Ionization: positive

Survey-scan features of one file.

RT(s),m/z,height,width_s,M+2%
889,553.558,1.6e1,3,-
889,605.583,1.4e1,5,-
889,467.436,1.1e1,4,-
889,634.624,2.3e1,6,-
889,476.423,1.4e1,5,-
890,552.542,4.2e1,3,-
890,622.613,3.2e1,5,-
890,616.570,2.5e1,6,-
890,632.608,2.3e1,5,-
890,624.619,2.2e1,4,-
890,567.551,1.8e1,5,-
890,603.559,1.3e1,5,-
890,543.200,1.2e1,6,-
890,466.436,3.0e1,10,-
890,624.630,2.7e1,4,-
890,223.982,2.6e1,4,-
890,568.578,2.3e1,4,-
890,582.602,2.2e1,6,-
890,678.678,1.8e1,6,-
891,618.588,3.5e1,13,-
891,630.586,2.8e1,7,-
891,664.659,2.1e1,7,-
891,555.566,1.6e1,4,-
891,144.984,2.5e1,5,-
891,454.443,1.9e1,3,-
891,643.604,1.2e1,4,-
892,494.463,4.3e1,4,-
892,165.989,1.5e1,5,-
892,282.276,4.4e1,4,-
892,634.617,2.8e1,5,-
892,602.568,2.2e1,4,-
893,520.484,5.0e1,12,-
893,606.588,4.2e1,13,-
893,505.256,3.6e1,5,-
893,549.511,1.9e1,7,-
893,593.575,1.9e1,3,-
893,595.581,1.7e1,5,-
893,146.980,1.2e1,4,-
893,541.194,2.8e1,5,-
893,470.467,2.0e1,8,-
893,452.424,1.9e1,4,-
893,455.446,1.3e1,3,-
893,541.547,1.2e1,4,-
893,256.899,1.1e1,4,-
893,476.408,1.1e1,4,-
894,566.566,4.3e1,5,-
894,690.674,1.9e1,8,-
894,311.253,1.2e1,4,-
894,673.624,1.1e1,3,-
894,524.512,4.1e1,5,-
894,144.979,3.0e1,4,-
894,648.637,2.9e1,8,-
894,142.992,1.9e1,8,-
894,113.964,1.3e1,3,-
894,100.957,1.2e1,8,-
895,510.490,5.2e1,5,-
895,182.965,4.9e1,6,-
895,541.207,3.0e1,4,-
895,302.977,1.9e1,4,-
895,457.449,1.0e1,3,-
896,596.599,3.3e1,4,32
896,525.524,1.9e1,4,-
896,101.961,1.2e1,6,-
896,494.467,6.1e1,4,-
896,622.628,3.3e1,7,-
896,602.565,3.0e1,8,-
896,509.488,2.7e1,5,-
897,468.442,3.2e1,5,-
897,467.273,2.7e1,6,-
897,478.433,2.6e1,10,-
897,138.979,1.5e1,6,-
897,243.883,6.8e1,28,-
897,590.559,4.3e1,9,-
897,580.565,4.2e1,10,-
897,632.601,3.9e1,5,-
897,676.667,2.6e1,11,-
897,630.603,2.5e1,4,-
898,618.585,3.7e1,3,-
898,554.556,3.3e1,5,-
898,642.607,2.2e1,3,-
898,101.968,1.1e1,3,-
898,534.497,4.9e1,17,-
898,142.989,3.1e1,4,-
898,623.631,2.7e1,7,-
898,521.492,2.1e1,6,-
898,605.578,1.9e1,6,-
898,583.597,1.7e1,5,-
898,442.438,1.6e1,4,-
899,530.467,2.3e1,4,-
899,561.510,1.8e1,7,-
899,589.552,1.6e1,7,-
899,496.486,5.2e1,8,-
899,580.576,4.4e1,5,-
899,157.084,3.5e1,13,-
899,610.615,3.4e1,5,-
900,546.495,4.2e1,12,-
900,492.447,3.7e1,9,-
900,624.634,3.1e1,8,-
900,498.493,2.8e1,6,-
900,505.240,1.6e1,3,-
